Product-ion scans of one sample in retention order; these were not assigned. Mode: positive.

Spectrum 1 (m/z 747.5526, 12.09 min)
75.027 = 100%
93.037 = 29%
117.073 = 43%
223.063 = 7%
225.042 = 4%
286.219 = 13%
304.229 = 24%
328.265 = 12%
360.237 = 6%

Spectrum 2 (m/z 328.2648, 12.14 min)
75.027 = 100%
76.026 = 3%
93.037 = 36%
117.073 = 22%
242.229 = 2%
286.219 = 12%
304.229 = 18%
305.232 = 3%

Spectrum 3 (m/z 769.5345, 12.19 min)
75.027 = 9%
88.998 = 5%
117.073 = 7%
252.267 = 7%
538.030 = 7%
540.330 = 73%
541.343 = 8%
721.460 = 7%
769.534 = 100%

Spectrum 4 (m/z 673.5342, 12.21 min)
75.027 = 100%
93.037 = 26%
117.073 = 43%
286.219 = 14%
304.229 = 25%
328.265 = 11%
360.237 = 6%

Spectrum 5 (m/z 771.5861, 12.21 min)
75.027 = 17%
93.037 = 7%
117.073 = 7%
149.045 = 31%
167.055 = 16%
286.218 = 6%
304.230 = 11%
328.266 = 9%
360.237 = 100%
361.238 = 12%

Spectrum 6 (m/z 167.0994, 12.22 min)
73.065 = 11%
89.060 = 10%
111.021 = 8%
149.023 = 21%
151.096 = 6%
167.099 = 100%

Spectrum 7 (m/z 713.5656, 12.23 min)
75.027 = 100%
93.037 = 36%
117.073 = 41%
149.044 = 28%
167.055 = 6%
241.196 = 5%
266.088 = 5%
286.220 = 21%
304.229 = 37%
328.262 = 5%
360.237 = 43%
361.239 = 6%
411.155 = 5%
635.968 = 4%

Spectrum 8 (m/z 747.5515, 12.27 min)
75.027 = 100%
93.037 = 31%
117.073 = 45%
223.063 = 9%
225.042 = 4%
286.219 = 14%
304.229 = 24%
328.265 = 13%
360.237 = 6%

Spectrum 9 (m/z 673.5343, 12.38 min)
75.027 = 100%
93.037 = 27%
117.073 = 41%
286.219 = 15%
304.229 = 23%
328.266 = 13%
360.238 = 7%

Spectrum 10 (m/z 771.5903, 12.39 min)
75.027 = 19%
93.037 = 7%
117.073 = 7%
149.044 = 32%
167.055 = 15%
286.219 = 6%
304.229 = 8%
328.265 = 8%
360.237 = 100%
361.239 = 10%

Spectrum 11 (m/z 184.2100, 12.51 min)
69.045 = 20%
69.070 = 3%
75.027 = 20%
93.037 = 10%
143.063 = 51%
167.099 = 100%
169.078 = 8%

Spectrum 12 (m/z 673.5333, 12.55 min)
75.027 = 100%
76.026 = 3%
93.037 = 28%
117.073 = 45%
286.219 = 15%
304.230 = 27%
328.266 = 13%
360.237 = 7%

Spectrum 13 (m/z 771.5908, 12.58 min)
75.027 = 22%
93.037 = 7%
117.073 = 7%
149.045 = 33%
167.055 = 17%
286.219 = 7%
304.229 = 10%
328.265 = 9%
360.237 = 100%
361.239 = 11%

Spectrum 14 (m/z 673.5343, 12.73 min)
75.027 = 100%
93.037 = 27%
117.073 = 43%
286.218 = 16%
304.229 = 23%
328.266 = 11%
360.237 = 6%

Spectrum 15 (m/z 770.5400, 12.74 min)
117.073 = 2%
149.045 = 9%
167.056 = 3%
286.220 = 2%
304.231 = 4%
328.265 = 5%
360.236 = 46%
540.332 = 14%
541.331 = 6%
542.330 = 1%
725.544 = 1%
726.551 = 2%
770.537 = 100%

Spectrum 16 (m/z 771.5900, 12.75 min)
75.027 = 20%
89.060 = 10%
93.037 = 7%
117.073 = 8%
133.086 = 4%
149.044 = 31%
167.055 = 16%
286.218 = 7%
304.229 = 9%
328.264 = 7%
360.237 = 100%
361.239 = 11%

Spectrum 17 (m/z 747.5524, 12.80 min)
75.027 = 100%
93.037 = 31%
117.073 = 48%
223.063 = 9%
225.042 = 4%
286.219 = 14%
304.229 = 27%
328.265 = 13%
360.237 = 6%

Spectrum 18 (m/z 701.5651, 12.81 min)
75.027 = 100%
85.951 = 4%
93.037 = 38%
117.073 = 48%
131.107 = 4%
190.888 = 5%
262.738 = 4%
286.220 = 5%
304.230 = 9%
332.260 = 7%
427.883 = 5%
452.512 = 5%
463.480 = 7%
617.677 = 5%

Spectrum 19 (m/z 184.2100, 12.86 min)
69.045 = 16%
69.071 = 3%
75.027 = 17%
93.037 = 8%
143.063 = 48%
167.100 = 100%
169.080 = 8%
184.206 = 8%

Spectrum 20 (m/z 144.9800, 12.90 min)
62.930 = 20%
103.956 = 100%
121.966 = 72%

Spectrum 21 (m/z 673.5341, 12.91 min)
75.027 = 100%
93.037 = 29%
117.073 = 41%
286.218 = 14%
304.229 = 24%
305.233 = 2%
328.264 = 12%
360.236 = 6%

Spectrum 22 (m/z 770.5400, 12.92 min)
149.045 = 12%
167.056 = 5%
286.221 = 1%
304.229 = 6%
328.266 = 7%
360.237 = 53%
540.333 = 14%
541.335 = 7%
725.546 = 3%
726.555 = 1%
770.538 = 100%

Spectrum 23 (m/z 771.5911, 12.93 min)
75.027 = 21%
93.037 = 8%
117.073 = 7%
149.045 = 32%
167.055 = 15%
286.216 = 9%
304.229 = 12%
328.265 = 25%
329.267 = 5%
346.277 = 3%
360.237 = 100%
361.238 = 12%

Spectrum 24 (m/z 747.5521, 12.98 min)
75.027 = 100%
93.037 = 28%
117.073 = 44%
223.063 = 8%
225.042 = 4%
286.219 = 13%
304.229 = 23%
328.265 = 12%
360.237 = 5%

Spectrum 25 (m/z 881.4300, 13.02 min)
73.047 = 10%
75.027 = 100%
93.037 = 23%
117.073 = 40%
149.045 = 15%
223.063 = 47%
281.050 = 9%
285.009 = 12%
286.218 = 15%
299.061 = 24%
304.229 = 31%
328.265 = 23%
355.068 = 21%
360.237 = 62%

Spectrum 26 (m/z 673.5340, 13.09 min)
75.027 = 100%
93.037 = 28%
117.073 = 47%
286.219 = 14%
304.229 = 25%
328.265 = 13%
360.238 = 5%

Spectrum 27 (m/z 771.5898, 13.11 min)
75.027 = 21%
93.037 = 4%
117.073 = 6%
149.044 = 32%
167.055 = 16%
286.218 = 7%
304.230 = 12%
328.266 = 6%
360.237 = 100%
361.237 = 11%

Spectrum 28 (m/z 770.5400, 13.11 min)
117.073 = 1%
149.045 = 9%
167.055 = 4%
286.220 = 1%
304.230 = 4%
328.267 = 5%
360.236 = 42%
540.330 = 14%
541.331 = 7%
725.546 = 1%
770.537 = 100%

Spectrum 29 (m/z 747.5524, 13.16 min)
75.027 = 100%
93.037 = 30%
117.073 = 45%
223.063 = 9%
225.043 = 4%
286.219 = 14%
304.229 = 25%
328.265 = 12%
360.237 = 6%

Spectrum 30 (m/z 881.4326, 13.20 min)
75.027 = 100%
93.037 = 23%
117.073 = 47%
149.045 = 15%
223.063 = 53%
225.042 = 11%
281.050 = 11%
285.009 = 10%
286.219 = 16%
299.061 = 21%
304.229 = 26%
328.265 = 20%
355.068 = 21%
360.237 = 56%

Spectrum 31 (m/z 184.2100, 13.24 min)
69.045 = 19%
69.070 = 2%
72.919 = 3%
75.027 = 20%
93.037 = 9%
113.936 = 2%
143.063 = 60%
167.099 = 100%
169.079 = 9%

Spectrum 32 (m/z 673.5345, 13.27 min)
75.027 = 100%
93.037 = 27%
117.073 = 44%
286.219 = 15%
304.229 = 24%
328.264 = 12%
360.237 = 6%

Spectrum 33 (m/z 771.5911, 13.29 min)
75.027 = 20%
93.037 = 7%
117.074 = 6%
149.044 = 30%
167.055 = 16%
286.219 = 7%
304.230 = 9%
328.265 = 7%
360.237 = 100%
361.239 = 11%

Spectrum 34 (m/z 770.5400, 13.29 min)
149.044 = 7%
167.056 = 1%
286.221 = 1%
304.229 = 2%
328.266 = 3%
360.236 = 37%
455.741 = 1%
540.331 = 15%
541.333 = 6%
725.546 = 4%
726.546 = 1%
727.493 = 1%
728.482 = 1%
770.537 = 100%

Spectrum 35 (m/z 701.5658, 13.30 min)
75.027 = 100%
93.037 = 32%
102.038 = 4%
117.073 = 39%
134.080 = 3%
167.055 = 4%
172.001 = 4%
272.781 = 4%
299.061 = 4%
304.228 = 13%
328.268 = 5%
332.261 = 20%
355.075 = 5%
455.724 = 4%

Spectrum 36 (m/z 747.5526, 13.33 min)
75.027 = 100%
93.037 = 29%
117.073 = 44%
223.063 = 9%
225.042 = 4%
286.219 = 13%
304.229 = 24%
305.232 = 2%
328.265 = 12%
360.237 = 5%

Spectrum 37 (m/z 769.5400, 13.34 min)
540.332 = 10%
541.333 = 2%
725.548 = 2%
727.490 = 1%
769.535 = 100%

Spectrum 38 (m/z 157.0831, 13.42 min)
51.390 = 5%
53.413 = 8%
54.523 = 5%
62.684 = 5%
67.678 = 6%
74.281 = 7%
90.291 = 7%
91.586 = 6%
115.767 = 6%
123.289 = 8%
152.440 = 7%
157.083 = 100%

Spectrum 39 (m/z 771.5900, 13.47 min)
75.027 = 19%
93.037 = 6%
117.073 = 6%
149.045 = 34%
167.055 = 15%
286.218 = 6%
304.230 = 10%
328.266 = 9%
360.237 = 100%
361.240 = 11%

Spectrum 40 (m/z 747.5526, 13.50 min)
75.027 = 100%
93.037 = 29%
117.073 = 45%
223.063 = 10%
225.042 = 4%
286.219 = 14%
304.229 = 25%
328.265 = 13%
360.237 = 6%

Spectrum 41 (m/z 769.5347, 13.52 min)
72.919 = 5%
75.027 = 10%
100.947 = 5%
199.025 = 6%
341.876 = 6%
386.766 = 6%
429.035 = 7%
540.333 = 66%
769.536 = 100%

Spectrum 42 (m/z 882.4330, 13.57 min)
73.047 = 17%
75.027 = 100%
93.037 = 30%
117.073 = 43%
149.045 = 17%
223.063 = 49%
285.009 = 15%
286.219 = 15%
299.060 = 23%
304.230 = 28%
328.266 = 22%
355.068 = 20%
360.237 = 69%
361.240 = 16%

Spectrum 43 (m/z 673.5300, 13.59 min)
93.037 = 17%
117.073 = 100%
149.045 = 6%
242.229 = 2%
286.218 = 26%
304.229 = 66%
305.234 = 7%
328.264 = 77%
329.268 = 9%
360.236 = 20%

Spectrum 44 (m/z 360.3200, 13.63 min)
72.918 = 17%
96.072 = 19%
111.116 = 18%
147.919 = 23%
360.324 = 100%

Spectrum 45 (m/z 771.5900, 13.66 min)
75.027 = 19%
93.037 = 5%
117.073 = 7%
149.045 = 34%
167.055 = 16%
286.219 = 6%
304.229 = 10%
328.265 = 10%
360.237 = 100%
361.239 = 11%

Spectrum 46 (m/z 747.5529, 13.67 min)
75.027 = 100%
93.037 = 30%
117.073 = 45%
223.063 = 9%
225.042 = 4%
286.219 = 13%
304.229 = 24%
305.232 = 2%
328.265 = 13%
360.237 = 6%

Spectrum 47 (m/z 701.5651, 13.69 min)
75.027 = 100%
93.037 = 33%
113.936 = 2%
117.073 = 40%
286.220 = 4%
304.230 = 9%
328.266 = 4%
332.260 = 16%
356.297 = 4%

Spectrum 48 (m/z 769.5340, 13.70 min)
75.026 = 13%
148.812 = 7%
307.715 = 6%
501.045 = 8%
503.329 = 7%
528.323 = 6%
540.333 = 83%
541.334 = 9%
769.535 = 100%

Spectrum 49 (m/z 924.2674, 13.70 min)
73.047 = 71%
91.058 = 28%
149.044 = 27%
167.055 = 14%
223.063 = 19%
225.042 = 13%
268.977 = 25%
281.050 = 20%
285.009 = 79%
299.061 = 53%
341.016 = 30%
355.068 = 100%
356.068 = 14%
359.026 = 79%

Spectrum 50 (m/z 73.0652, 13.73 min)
52.952 = 19%
63.972 = 18%
64.921 = 21%
68.657 = 19%
73.065 = 100%

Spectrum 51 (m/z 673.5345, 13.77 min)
75.027 = 100%
76.026 = 2%
93.037 = 27%
117.073 = 41%
149.045 = 2%
286.219 = 14%
304.229 = 23%
328.265 = 11%
360.238 = 7%

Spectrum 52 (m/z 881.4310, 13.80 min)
73.047 = 25%
75.027 = 44%
93.037 = 17%
117.073 = 19%
149.045 = 8%
221.084 = 8%
223.063 = 47%
285.009 = 30%
299.060 = 25%
304.231 = 17%
328.265 = 15%
355.068 = 33%
360.237 = 100%
361.239 = 7%

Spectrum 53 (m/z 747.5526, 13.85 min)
75.027 = 100%
93.037 = 28%
117.073 = 43%
223.063 = 8%
225.042 = 4%
286.219 = 14%
304.229 = 24%
305.232 = 2%
328.265 = 15%
329.268 = 2%
360.237 = 5%

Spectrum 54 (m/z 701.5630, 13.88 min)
75.027 = 100%
93.037 = 32%
117.073 = 44%
286.219 = 7%
304.228 = 11%
314.250 = 3%
328.265 = 6%
332.258 = 14%
356.297 = 6%
360.236 = 3%
388.271 = 2%

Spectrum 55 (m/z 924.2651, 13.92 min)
73.047 = 76%
91.058 = 26%
149.045 = 28%
167.055 = 15%
223.063 = 17%
225.043 = 15%
268.978 = 29%
281.050 = 22%
285.009 = 94%
299.061 = 65%
341.016 = 28%
355.068 = 100%
356.068 = 16%
359.027 = 89%

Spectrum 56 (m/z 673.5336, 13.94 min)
75.027 = 100%
76.026 = 2%
93.037 = 30%
117.073 = 40%
149.045 = 3%
286.219 = 11%
304.230 = 24%
305.233 = 2%
328.266 = 11%
360.238 = 5%

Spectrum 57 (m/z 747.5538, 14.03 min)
75.027 = 100%
93.037 = 29%
117.073 = 46%
223.063 = 8%
225.042 = 4%
286.219 = 13%
304.229 = 25%
305.232 = 2%
328.265 = 12%
360.237 = 6%

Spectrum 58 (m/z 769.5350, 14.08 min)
75.026 = 6%
90.022 = 8%
193.811 = 7%
238.129 = 7%
252.197 = 8%
295.768 = 7%
353.019 = 8%
444.847 = 8%
540.331 = 83%
769.533 = 100%

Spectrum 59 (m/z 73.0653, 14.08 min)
54.136 = 21%
57.080 = 17%
70.404 = 20%
73.065 = 100%

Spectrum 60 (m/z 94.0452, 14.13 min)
71.030 = 100%
80.035 = 27%
82.014 = 11%

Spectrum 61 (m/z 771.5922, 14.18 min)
75.027 = 20%
93.037 = 4%
117.073 = 6%
149.044 = 35%
167.055 = 15%
286.220 = 8%
304.228 = 11%
328.266 = 9%
360.237 = 100%
361.238 = 11%
541.333 = 2%

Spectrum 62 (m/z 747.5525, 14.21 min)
75.027 = 100%
93.037 = 29%
117.073 = 45%
223.063 = 9%
225.042 = 4%
286.219 = 14%
304.229 = 24%
328.265 = 13%
360.237 = 6%

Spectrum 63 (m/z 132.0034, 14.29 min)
72.938 = 14%
78.999 = 5%
88.005 = 100%
89.002 = 41%
90.948 = 4%
97.010 = 46%
98.007 = 18%
98.962 = 6%
100.015 = 4%
106.015 = 3%
113.964 = 14%
115.964 = 91%
116.973 = 5%
117.960 = 37%

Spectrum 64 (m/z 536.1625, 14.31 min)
73.047 = 20%
149.045 = 50%
167.056 = 25%
281.051 = 52%
299.060 = 100%
300.061 = 22%
318.793 = 28%
319.799 = 9%
322.287 = 7%
344.972 = 18%
359.026 = 9%
363.789 = 24%
408.788 = 11%
491.994 = 7%

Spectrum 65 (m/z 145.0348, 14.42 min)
62.930 = 11%
67.935 = 2%
78.997 = 6%
81.071 = 2%
85.946 = 8%
100.112 = 2%
103.956 = 46%
104.009 = 29%
121.966 = 39%
122.019 = 100%
126.956 = 3%
126.972 = 17%

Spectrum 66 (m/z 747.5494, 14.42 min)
53.999 = 2%
75.027 = 100%
93.037 = 35%
106.002 = 3%
117.073 = 48%
148.816 = 3%
205.950 = 3%
286.220 = 17%
304.228 = 23%
328.268 = 13%
359.803 = 4%
360.237 = 5%
401.281 = 4%
413.234 = 4%

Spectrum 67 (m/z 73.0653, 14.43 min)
61.855 = 11%
62.662 = 11%
63.646 = 10%
64.150 = 9%
64.860 = 11%
65.816 = 11%
73.065 = 100%

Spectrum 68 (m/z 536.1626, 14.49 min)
73.047 = 26%
91.058 = 8%
149.044 = 59%
167.055 = 29%
223.064 = 9%
281.049 = 52%
282.151 = 8%
299.061 = 100%
300.061 = 10%
318.796 = 10%
344.977 = 26%
393.165 = 8%
438.987 = 11%
455.750 = 9%

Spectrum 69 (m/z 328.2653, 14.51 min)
75.027 = 82%
93.037 = 26%
98.984 = 43%
117.073 = 16%
208.883 = 36%
218.867 = 20%
226.893 = 16%
236.878 = 56%
246.862 = 63%
254.888 = 21%
264.872 = 100%
282.883 = 27%
286.219 = 9%
304.229 = 13%

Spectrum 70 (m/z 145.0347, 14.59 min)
62.930 = 5%
67.936 = 5%
78.998 = 2%
81.070 = 5%
85.946 = 12%
103.956 = 31%
104.009 = 18%
121.966 = 23%
122.019 = 100%
126.956 = 4%
126.972 = 22%

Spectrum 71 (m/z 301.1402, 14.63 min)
127.849 = 6%
206.887 = 81%
208.883 = 41%
218.867 = 41%
219.898 = 9%
224.898 = 26%
226.894 = 10%
236.878 = 100%
237.882 = 7%
237.909 = 28%
250.893 = 6%
254.888 = 39%
270.968 = 6%
301.142 = 25%

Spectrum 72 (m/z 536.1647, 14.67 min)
67.904 = 6%
73.047 = 11%
113.934 = 7%
148.815 = 7%
149.045 = 42%
167.055 = 26%
238.189 = 6%
281.050 = 53%
299.060 = 100%
344.973 = 14%
455.736 = 9%

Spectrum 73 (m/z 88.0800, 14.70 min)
53.911 = 4%
61.029 = 5%
70.066 = 10%
72.045 = 9%
88.076 = 100%

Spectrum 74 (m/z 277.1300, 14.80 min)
105.018 = 5%
115.039 = 17%
129.018 = 15%
133.049 = 9%
157.049 = 100%
158.053 = 5%
173.869 = 10%
179.880 = 5%
191.880 = 6%
197.891 = 14%
223.870 = 10%
235.870 = 25%
253.880 = 63%
254.882 = 4%

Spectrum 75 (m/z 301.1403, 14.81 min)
113.963 = 5%
130.121 = 5%
206.887 = 46%
208.883 = 39%
218.868 = 26%
224.899 = 23%
226.893 = 11%
232.882 = 5%
236.878 = 100%
237.878 = 5%
237.907 = 18%
254.888 = 52%
280.239 = 6%
301.139 = 7%

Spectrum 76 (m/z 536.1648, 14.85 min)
73.047 = 33%
86.081 = 6%
132.023 = 6%
148.818 = 7%
149.044 = 50%
159.832 = 6%
167.055 = 14%
246.100 = 6%
281.051 = 40%
291.690 = 6%
299.060 = 100%
344.976 = 25%
415.040 = 11%
467.519 = 7%

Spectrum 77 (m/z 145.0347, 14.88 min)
78.997 = 5%
81.070 = 5%
85.065 = 2%
85.946 = 10%
97.008 = 2%
103.956 = 22%
104.009 = 24%
108.962 = 2%
121.966 = 12%
122.019 = 100%
126.972 = 16%

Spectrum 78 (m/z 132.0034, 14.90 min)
60.045 = 3%
72.938 = 100%
73.065 = 5%
88.005 = 18%
89.002 = 6%
90.948 = 27%
97.010 = 9%
98.007 = 5%
105.070 = 2%
113.964 = 74%
115.964 = 17%
117.960 = 8%

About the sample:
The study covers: Bacteria, Fungi
MS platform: Q Exactive Plus
Preparation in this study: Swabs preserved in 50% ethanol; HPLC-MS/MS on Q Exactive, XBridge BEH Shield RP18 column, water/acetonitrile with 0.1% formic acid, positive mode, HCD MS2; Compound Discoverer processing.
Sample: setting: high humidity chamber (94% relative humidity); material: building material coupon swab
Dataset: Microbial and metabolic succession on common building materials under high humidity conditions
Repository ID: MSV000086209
